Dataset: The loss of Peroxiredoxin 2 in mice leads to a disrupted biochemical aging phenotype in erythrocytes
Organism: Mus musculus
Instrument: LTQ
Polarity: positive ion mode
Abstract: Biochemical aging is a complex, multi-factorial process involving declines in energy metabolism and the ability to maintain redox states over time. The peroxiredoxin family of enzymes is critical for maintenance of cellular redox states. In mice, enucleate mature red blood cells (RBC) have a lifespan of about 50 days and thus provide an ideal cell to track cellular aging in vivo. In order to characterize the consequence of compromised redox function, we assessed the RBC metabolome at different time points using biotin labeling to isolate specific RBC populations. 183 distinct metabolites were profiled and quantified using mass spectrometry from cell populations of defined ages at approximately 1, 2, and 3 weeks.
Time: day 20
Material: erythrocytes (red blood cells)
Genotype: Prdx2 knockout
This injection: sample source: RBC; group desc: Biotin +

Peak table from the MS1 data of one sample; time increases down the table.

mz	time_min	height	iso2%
445.1	2.45	4.1e4	-
468.1	2.45	3.2e4	21
410.1	2.45	1.4e4	-
296.0	2.45	1.1e4	-
412.6	2.45	1.1e4	-
263.0	2.45	9.0e3	-
394.4	2.46	5.2e4	-
307.2	2.47	1.2e4	-
417.3	2.48	2.0e4	-
416.2	2.48	2.0e4	-
261.1	2.48	1.7e4	-
259.2	2.48	1.5e4	-
242.1	2.48	1.2e4	-
336.5	2.48	9.6e3	-
300.1	2.49	5.9e4	-
507.7	2.49	1.6e4	13
305.1	2.49	1.6e4	-
329.2	2.49	1.4e4	-
295.2	2.49	1.2e4	-
283.1	2.49	1.2e4	-
264.1	2.49	1.1e4	-
206.0	2.50	6.2e4	-
315.0	2.50	1.8e4	-
314.1	2.51	3.6e4	-
160.1	2.51	2.7e4	-
222.1	2.51	1.4e4	-
125.1	2.51	1.4e4	-
408.0	2.51	9.4e3	-
474.0	2.53	3.1e4	19
178.1	2.53	2.7e4	-
161.0	2.53	2.0e4	-
235.1	2.53	1.5e4	-
262.0	2.54	1.1e4	-
411.1	2.55	2.8e4	-
128.2	2.55	1.3e4	-
403.2	2.56	1.2e4	-
267.2	2.56	1.1e4	-
227.2	2.57	3.7e4	-
228.1	2.57	3.2e4	-
258.1	2.57	2.2e4	-
214.0	2.58	4.5e4	-
324.3	2.58	4.4e4	-
284.1	2.58	4.1e4	-
179.1	2.58	3.8e4	-
219.1	2.58	2.8e4	-
218.0	2.58	2.3e4	-
215.1	2.58	2.2e4	-
410.7	2.58	1.9e4	-
250.2	2.58	1.4e4	-
257.1	2.58	1.3e4	-
226.1	2.58	1.2e4	-
296.0	2.58	1.2e4	-
289.1	2.58	1.1e4	-
274.1	2.58	1.0e4	-
272.1	2.58	9.4e3	-
409.4	2.58	9.1e3	-
105.1	2.59	2.5e4	-
126.2	2.59	1.2e4	-
283.2	2.59	1.1e4	-
273.2	2.59	9.3e3	-
193.2	2.59	2.6e4	-
291.0	2.59	1.1e4	-
299.9	2.60	5.9e4	-
584.9	2.60	4.4e4	-
261.2	2.60	4.1e4	-
438.9	2.60	3.4e4	-
421.1	2.60	3.4e4	-
229.1	2.60	3.0e4	-
284.8	2.60	2.9e4	-
300.8	2.60	2.5e4	-
220.0	2.60	2.3e4	-
436.8	2.60	1.7e4	-
427.1	2.60	1.2e4	-
323.4	2.60	1.2e4	-
402.1	2.60	1.2e4	-
363.0	2.60	1.0e4	-
364.0	2.60	1.0e4	-
335.9	2.60	6.0e4	-
335.1	2.60	3.6e4	-
355.0	2.60	3.1e4	-
444.8	2.60	2.8e4	-
299.0	2.60	2.2e4	-
272.3	2.60	1.9e4	-
303.0	2.60	1.7e4	-
435.7	2.60	1.7e4	-
305.2	2.60	1.5e4	-
389.0	2.60	1.5e4	-
448.9	2.60	1.3e4	-
269.0	2.60	1.3e4	-
268.0	2.60	1.2e4	-
583.9	2.60	1.1e4	-
298.0	2.60	1.1e4	-
557.2	2.60	9.1e3	-
406.0	2.61	3.5e4	-
573.0	2.61	2.2e4	-
572.0	2.61	1.4e4	-
441.9	2.61	1.1e4	-
595.8	2.61	1.1e4	-
573.9	2.62	6.2e4	-
574.8	2.62	6.0e4	-
315.9	2.62	5.7e4	-
390.0	2.62	4.9e4	-
589.9	2.62	4.2e4	-
383.1	2.62	4.1e4	-
422.1	2.62	3.9e4	-
600.7	2.62	2.6e4	29
381.4	2.62	2.3e4	-
387.9	2.62	2.3e4	-
230.1	2.62	2.1e4	-
329.0	2.62	1.4e4	-
434.0	2.62	1.2e4	-
628.2	2.62	1.2e4	-
617.8	2.62	1.1e4	-
519.1	2.62	1.1e4	-
270.1	2.62	9.6e3	-
502.7	2.62	9.2e3	-
622.8	2.63	6.3e4	8
366.8	2.63	4.8e4	-
640.2	2.63	4.7e4	-
243.9	2.63	4.5e4	-
302.0	2.63	4.3e4	-
569.0	2.63	4.0e4	-
453.6	2.63	3.8e4	-
431.1	2.63	3.7e4	-
452.6	2.63	3.5e4	-
318.9	2.63	3.2e4	-
423.1	2.63	3.0e4	-
216.1	2.63	2.6e4	-
774.4	2.63	2.6e4	-
614.9	2.63	2.2e4	-
278.3	2.63	2.0e4	-
314.0	2.63	1.8e4	-
596.7	2.63	1.8e4	-
287.0	2.63	1.7e4	-
433.1	2.63	1.6e4	-
595.0	2.63	1.6e4	-
380.6	2.63	1.3e4	-
676.1	2.63	1.3e4	-
442.7	2.63	1.3e4	-
387.6	2.63	1.1e4	-
609.0	2.63	3.5e4	22
428.4	2.63	2.4e4	-
407.0	2.63	2.2e4	-
605.2	2.63	1.9e4	-
314.9	2.63	1.5e4	-
639.0	2.63	1.2e4	-
413.1	2.63	1.1e4	-
400.1	2.63	9.6e3	-
333.3	2.64	1.6e4	-
281.1	2.64	1.3e4	-
293.0	2.64	1.2e4	-
401.6	2.64	1.1e4	-
320.5	2.64	9.3e3	-
246.0	2.64	1.6e4	-
375.2	2.64	1.4e4	-
291.9	2.64	1.4e4	-
416.9	2.64	1.3e4	-
272.1	2.64	9.7e3	-
318.1	2.64	9.6e3	-
479.1	2.64	9.3e3	-
140.2	2.65	1.7e4	-
408.9	2.65	1.5e4	-
394.4	2.66	5.5e4	-
397.1	2.66	1.7e4	-
240.1	2.66	1.4e4	-
267.3	2.66	1.4e4	-
248.0	2.66	1.0e4	-
192.1	2.66	3.2e4	-
182.1	2.66	3.0e4	-
165.0	2.66	2.9e4	-
175.0	2.66	2.7e4	-
160.1	2.66	2.3e4	-
233.1	2.66	1.2e4	-
268.1	2.67	4.8e4	-
176.1	2.67	2.0e4	-
141.2	2.67	1.5e4	-
273.1	2.67	1.4e4	-
121.1	2.68	4.6e4	-
251.1	2.68	2.1e4	-
228.1	2.68	1.5e4	-
191.1	2.68	3.3e4	-
403.2	2.68	2.4e4	-
404.2	2.68	2.2e4	-
161.0	2.68	2.1e4	-
357.4	2.69	5.8e4	-
164.0	2.69	4.4e4	-
258.1	2.69	2.8e4	-
226.1	2.69	1.2e4	-
128.2	2.70	1.2e4	-
120.1	2.70	9.2e3	-
259.0	2.70	9.1e3	-
411.6	2.71	3.7e4	-
148.2	2.71	2.7e4	-
409.1	2.71	1.3e4	-
122.2	2.71	1.2e4	-
264.0	2.71	9.8e3	-
250.0	2.71	9.1e3	-
180.2	2.71	6.2e4	-
410.2	2.71	1.4e4	-
209.1	2.72	4.2e4	-
329.9	2.73	2.6e4	-
222.1	2.73	4.1e4	-
156.1	2.73	3.0e4	-
384.0	2.73	2.1e4	-
285.2	2.73	1.5e4	-
500.9	2.73	1.3e4	-
655.8	2.73	1.2e4	-
310.1	2.73	1.2e4	-
385.8	2.74	3.9e4	-
225.2	2.74	2.7e4	-
352.0	2.74	2.0e4	-
303.1	2.74	2.0e4	-
415.5	2.74	1.9e4	-
362.0	2.74	1.9e4	-
351.0	2.74	1.9e4	-
409.7	2.74	1.8e4	-
327.6	2.74	1.7e4	-
650.7	2.74	1.6e4	-
282.5	2.74	1.5e4	-
418.4	2.74	1.5e4	-
353.1	2.74	1.4e4	-
618.0	2.74	1.4e4	-
318.5	2.74	1.2e4	-
421.1	2.74	1.2e4	-
346.0	2.74	1.1e4	-
406.0	2.74	1.1e4	-
341.5	2.74	1.1e4	-
594.4	2.75	4.3e4	-
596.8	2.75	3.0e4	-
348.1	2.75	2.8e4	-
231.1	2.75	2.1e4	-
617.4	2.75	1.9e4	-
295.1	2.75	1.8e4	-
355.2	2.75	1.5e4	-
370.7	2.75	1.4e4	-
627.3	2.75	1.3e4	-
333.1	2.75	1.2e4	-
333.7	2.75	3.2e4	-
350.1	2.75	2.8e4	-
306.0	2.75	2.4e4	-
416.0	2.75	2.3e4	-
388.7	2.75	1.8e4	-
371.8	2.75	1.6e4	-
337.0	2.75	1.6e4	-
369.8	2.75	1.6e4	-
487.1	2.75	1.2e4	-
522.9	2.75	9.4e3	-
624.0	2.75	9.2e3	-
365.5	2.75	8.9e3	-
369.1	2.76	3.8e4	-
330.9	2.76	3.2e4	-
497.9	2.76	2.8e4	-
261.9	2.76	1.9e4	-
308.0	2.76	1.7e4	-
271.1	2.76	1.2e4	-
483.0	2.76	1.0e4	-
187.0	2.77	3.7e4	-
410.6	2.77	1.5e4	-
243.1	2.77	1.1e4	-
312.1	2.77	1.3e4	-
250.1	2.77	1.0e4	-
411.5	2.78	3.0e4	-
328.1	2.78	1.5e4	-
407.1	2.78	8.8e3	-
105.1	2.79	2.4e4	-
314.0	2.79	1.0e4	-
284.4	2.79	9.1e3	-
174.1	2.79	4.8e4	-
188.0	2.79	4.8e4	-
163.1	2.79	3.4e4	-
273.1	2.79	1.1e4	-
191.1	2.81	2.8e4	-
252.0	2.81	2.8e4	-
257.1	2.81	2.2e4	-
154.1	2.81	1.4e4	-
126.2	2.81	9.6e3	-
121.1	2.81	4.5e4	-
270.1	2.81	1.7e4	-
341.1	2.81	1.4e4	-
235.1	2.81	1.4e4	-
323.2	2.81	1.3e4	-
560.2	2.81	9.9e3	-
340.2	2.82	5.0e4	13
339.2	2.82	2.3e4	-
318.1	2.82	2.0e4	-
288.0	2.82	9.2e3	-
500.1	2.83	1.3e4	-
254.1	2.83	9.9e3	-
393.2	2.84	1.3e4	-
459.1	2.84	1.1e4	-
371.4	2.84	1.0e4	-
162.0	2.85	2.3e4	-
402.2	2.85	3.0e4	22
278.2	2.85	1.6e4	-
259.1	2.85	9.8e3	-
385.3	2.85	9.3e3	-
226.1	2.86	1.3e4	-
212.1	2.87	2.7e4	-
142.2	2.87	1.0e4	-
253.1	2.87	1.0e4	-
149.0	2.88	5.6e4	-
401.3	2.88	1.3e4	-
258.1	2.88	1.0e4	-
122.2	2.88	1.4e4	-
194.1	2.89	4.2e4	-
251.0	2.89	2.0e4	-
419.2	2.89	1.2e4	-
312.2	2.89	1.0e4	-
274.0	2.89	1.0e4	-
219.1	2.90	1.6e4	-
329.2	2.90	2.0e4	-
398.0	2.91	9.9e3	-
297.1	2.91	9.2e3	-
417.3	2.92	2.4e4	-
348.2	2.92	1.9e4	-
296.1	2.92	9.3e3	-
364.9	2.93	4.8e4	14
347.1	2.93	2.2e4	-
286.1	2.93	9.6e3	-
310.0	2.93	9.1e3	-
415.3	2.93	2.3e4	-
295.5	2.93	9.4e3	-
410.7	2.94	2.1e4	-
639.7	2.95	4.2e4	-
488.0	2.95	4.2e4	-
637.8	2.95	4.0e4	-
305.9	2.95	2.0e4	-
144.2	2.95	1.9e4	-
429.8	2.95	1.7e4	-
377.7	2.95	1.6e4	-
422.0	2.95	1.1e4	-
430.9	2.95	1.0e4	-
360.0	2.95	9.0e3	-
432.8	2.95	8.8e3	-
638.9	2.95	5.2e4	-
305.5	2.95	3.7e4	-
374.8	2.95	3.6e4	-
372.2	2.95	3.2e4	-
266.0	2.95	2.6e4	-
376.9	2.95	2.4e4	-
637.3	2.95	1.9e4	-
573.7	2.95	1.7e4	-
349.9	2.95	1.4e4	-
378.1	2.95	1.4e4	-
427.2	2.95	1.3e4	-
596.5	2.95	1.0e4	-
353.0	2.95	1.0e4	-
411.1	2.96	4.8e4	20
268.0	2.96	4.1e4	-
304.0	2.96	2.9e4	-
410.0	2.96	1.8e4	-
587.7	2.96	1.5e4	-
414.1	2.96	1.4e4	-
379.7	2.96	1.3e4	-
399.2	2.96	1.2e4	-
390.1	2.96	1.1e4	-
317.4	2.96	1.1e4	-
319.2	2.96	1.0e4	-
385.6	2.97	1.4e4	-
336.9	2.97	1.2e4	-
318.2	2.97	1.1e4	-
216.1	2.98	3.4e4	-
219.1	2.99	4.7e4	-
213.0	2.99	4.3e4	-
215.1	2.99	3.0e4	-
401.3	2.99	1.2e4	-
286.0	2.99	1.1e4	-
143.1	2.99	3.1e4	-
113.2	2.99	1.3e4	-
327.6	2.99	1.3e4	-
451.2	2.99	8.9e3	-
148.2	3.00	3.6e4	-
190.1	3.00	2.6e4	-
446.2	3.00	2.5e4	-
141.2	3.00	1.6e4	-
154.1	3.00	1.3e4	-
498.9	3.00	1.3e4	-
314.0	3.00	1.1e4	-
335.2	3.00	1.0e4	-
441.3	3.00	9.1e3	-
206.1	3.01	3.4e4	-
230.1	3.01	1.4e4	-
280.1	3.02	2.9e4	-
160.2	3.02	2.3e4	-
359.2	3.02	1.8e4	-
101.2	3.02	1.6e4	-
360.2	3.02	1.5e4	-
193.2	3.04	2.0e4	-
329.3	3.05	1.8e4	-
378.8	3.05	1.2e4	-
412.8	3.05	9.5e3	-
121.1	3.06	3.8e4	-
251.0	3.06	2.2e4	-
394.4	3.07	4.8e4	-
810.9	3.07	1.0e4	-
131.2	3.08	2.1e4	-
347.2	3.09	1.2e4	-
411.1	3.09	3.0e4	-
346.2	3.09	1.9e4	-
345.2	3.09	1.2e4	-
